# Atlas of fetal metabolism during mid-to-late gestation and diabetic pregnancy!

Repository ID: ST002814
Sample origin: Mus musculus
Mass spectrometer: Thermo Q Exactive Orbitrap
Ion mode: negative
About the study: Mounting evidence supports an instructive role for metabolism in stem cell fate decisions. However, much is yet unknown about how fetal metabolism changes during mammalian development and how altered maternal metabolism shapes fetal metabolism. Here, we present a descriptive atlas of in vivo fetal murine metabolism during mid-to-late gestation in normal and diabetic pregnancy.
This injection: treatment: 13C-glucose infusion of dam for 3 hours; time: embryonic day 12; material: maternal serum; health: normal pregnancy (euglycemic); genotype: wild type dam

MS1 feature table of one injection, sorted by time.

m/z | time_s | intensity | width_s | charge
338.987 | 647 | 7.1e4 | 20 | -
88.010 | 647 | 6.4e4 | 17 | -
503.003 | 647 | 6.3e4 | 13 | -
147.028 | 647 | 6.1e4 | 20 | -
428.012 | 647 | 5.8e4 | 17 | -
505.091 | 647 | 5.6e4 | 17 | 1
410.043 | 647 | 5.3e4 | 10 | -
402.105 | 647 | 5.3e4 | 17 | -
169.010 | 647 | 4.9e4 | 20 | -
429.015 | 647 | 4.5e4 | 17 | -
182.995 | 647 | 4.4e4 | 20 | -
504.006 | 647 | 4.4e4 | 13 | -
362.928 | 647 | 4.2e4 | 20 | -
184.893 | 647 | 4.1e4 | 40 | -
330.951 | 647 | 3.9e4 | 17 | -
184.951 | 647 | 3.6e4 | 69 | -
324.917 | 647 | 3.6e4 | 24 | -
481.969 | 647 | 3.4e4 | 17 | -
312.941 | 647 | 3.3e4 | 17 | -
374.957 | 647 | 3.1e4 | 13 | -
95.004 | 647 | 3.1e4 | 20 | -
505.010 | 647 | 3.0e4 | 13 | -
456.977 | 647 | 2.9e4 | 17 | -
525.988 | 647 | 2.6e4 | 13 | -
250.985 | 647 | 2.6e4 | 20 | -
500.082 | 647 | 2.3e4 | 17 | -
89.014 | 647 | 2.3e4 | 20 | -
218.018 | 647 | 2.3e4 | 13 | -
241.216 | 647 | 2.2e4 | 188 | -
341.997 | 647 | 2.0e4 | 24 | -
94.954 | 647 | 2.0e4 | 88 | -
71.012 | 647 | 1.9e4 | 381 | -
619.989 | 647 | 1.9e4 | 13 | -
129.999 | 647 | 1.9e4 | 374 | -
500.940 | 647 | 1.7e4 | 13 | -
603.066 | 647 | 1.7e4 | 13 | -
169.984 | 647 | 1.7e4 | 13 | -
261.148 | 647 | 1.7e4 | 205 | -
170.014 | 647 | 1.5e4 | 17 | -
154.997 | 647 | 1.5e4 | 13 | -
